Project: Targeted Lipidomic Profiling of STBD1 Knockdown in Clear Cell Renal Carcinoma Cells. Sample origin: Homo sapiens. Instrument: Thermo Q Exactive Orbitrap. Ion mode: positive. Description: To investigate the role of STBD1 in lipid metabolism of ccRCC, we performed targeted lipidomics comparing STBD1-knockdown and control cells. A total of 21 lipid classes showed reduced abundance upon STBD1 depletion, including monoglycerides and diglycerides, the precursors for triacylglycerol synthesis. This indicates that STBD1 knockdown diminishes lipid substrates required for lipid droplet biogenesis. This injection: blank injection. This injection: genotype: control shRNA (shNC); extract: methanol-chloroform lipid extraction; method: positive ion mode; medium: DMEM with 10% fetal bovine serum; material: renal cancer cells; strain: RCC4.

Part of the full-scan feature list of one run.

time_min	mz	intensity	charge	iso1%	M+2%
5.61	822.5633	4.6e4	1	51	-
5.61	798.5647	4.4e4	1	57	-
5.61	295.9567	3.9e4	-	-	-
5.61	774.5649	3.7e4	1	56	-
5.61	587.3926	3.7e4	-	-	-
5.61	414.8683	3.3e4	-	-	-
5.61	824.5807	3.2e4	1	33	-
5.61	502.3169	3.1e4	-	-	-
5.61	796.5471	3.1e4	1	47	-
5.61	492.8846	2.7e4	-	-	-
5.61	534.2232	2.6e4	-	-	-
5.61	664.4583	2.1e4	-	-	-
5.61	816.5749	2.1e4	1	55	-
5.61	372.3475	2.1e4	-	-	-
5.61	385.3504	2.0e4	-	-	-
5.61	336.3262	1.9e4	-	-	-
5.61	454.4984	1.9e4	-	-	-
5.61	429.4055	1.9e4	-	-	-
5.61	818.5898	1.8e4	-	-	-
5.61	344.3161	1.8e4	-	-	-
5.61	282.9051	1.8e4	-	-	-
5.61	782.5692	1.8e4	-	-	-
5.63	528.4992	3.8e5	1	34	7
5.63	508.4580	4.2e4	1	36	-
5.63	428.3852	3.7e4	1	24	-
5.63	516.3329	2.4e4	-	-	-
5.63	488.3010	2.3e4	-	-	-
5.63	552.4238	1.9e4	-	-	-
5.66	366.3230	5.3e4	-	-	-
5.66	539.5322	2.1e4	-	-	-
5.69	473.2653	2.8e4	-	-	-
5.72	441.2980	3.1e4	1	36	-
5.72	535.5182	2.9e4	-	-	-
5.72	739.8881	2.7e4	3	118	-
5.74	469.5097	8.3e4	1	31	-
5.74	464.4315	2.5e4	-	-	-
5.74	673.5290	1.8e4	-	-	-
5.77	557.5625	4.5e4	1	39	-
5.77	387.2895	2.3e4	-	-	-
5.77	650.4764	2.1e4	-	-	-
5.83	939.5965	4.2e5	1	58	18
5.83	934.6412	3.2e5	1	57	19
5.83	528.4992	2.2e5	1	30	-
5.83	550.4812	6.0e4	1	31	-
5.83	962.6705	1.8e4	-	-	-
5.88	506.4550	1.6e5	1	33	-
5.88	539.5515	2.4e4	-	-	-
5.88	261.1309	2.0e4	-	-	-
5.88	759.2339	1.9e4	3	85	-
5.91	420.4052	1.9e4	-	-	-
5.93	560.5381	2.0e4	-	-	-
5.96	340.3576	1.2e5	1	23	-
5.96	400.4152	1.8e4	-	-	-
5.99	629.6201	2.7e4	1	47	-
6.04	670.4684	4.0e5	1	45	11
6.04	653.4418	2.5e5	1	42	10
6.04	675.4237	2.0e5	1	48	11
6.04	691.3977	1.4e5	1	50	15
6.04	519.3687	1.4e5	1	37	-
6.04	754.5624	1.4e5	1	45	12
6.04	740.5468	1.2e5	1	48	14
6.04	698.5024	1.1e5	1	40	-
6.04	711.4950	8.6e4	-	-	-
6.04	697.4793	6.5e4	-	-	-
6.04	501.3583	5.6e4	1	36	-
6.04	726.5316	5.2e4	1	45	-
6.04	712.5149	4.9e4	1	69	-
6.04	385.2946	4.5e4	-	-	-
6.04	684.4842	4.2e4	1	39	-
6.04	586.5413	3.2e4	-	-	-
6.07	337.3465	5.7e4	-	-	-
6.07	547.5203	2.2e4	-	-	-
6.13	822.4829	4.1e4	1	54	-
6.13	422.3034	3.7e4	-	-	-
6.15	585.5939	7.0e4	1	45	-
6.18	517.3452	1.2e5	1	35	-
6.18	618.4657	1.0e5	1	37	-
6.18	475.2985	6.4e4	1	29	-
6.18	539.3271	4.6e4	-	-	-
6.18	604.4501	4.5e4	1	47	-
6.18	562.4035	2.0e4	-	-	-
6.24	468.4784	1.5e5	1	33	-
6.24	776.5811	1.1e5	1	45	13
6.24	454.4988	9.1e4	1	36	-
6.29	802.5963	3.6e4	-	-	-
6.29	644.5833	1.9e4	1	45	-
6.32	997.5822	2.6e4	1	76	-
6.32	976.6526	2.3e4	1	65	-
6.35	774.5661	2.8e4	1	47	-
6.35	611.6095	2.1e4	-	-	-
6.38	600.5571	1.0e5	1	41	9
6.38	622.5388	3.8e4	1	40	-
6.41	479.5305	2.7e4	1	38	-
6.43	368.3888	3.6e5	1	27	-
6.43	752.5228	5.6e4	1	39	-
6.46	776.2322	4.5e4	-	-	-
6.46	777.2337	4.0e4	-	-	-
6.46	218.9198	2.9e4	-	-	-
6.46	812.5450	2.6e4	-	-	-
6.46	795.5175	2.5e4	-	-	-
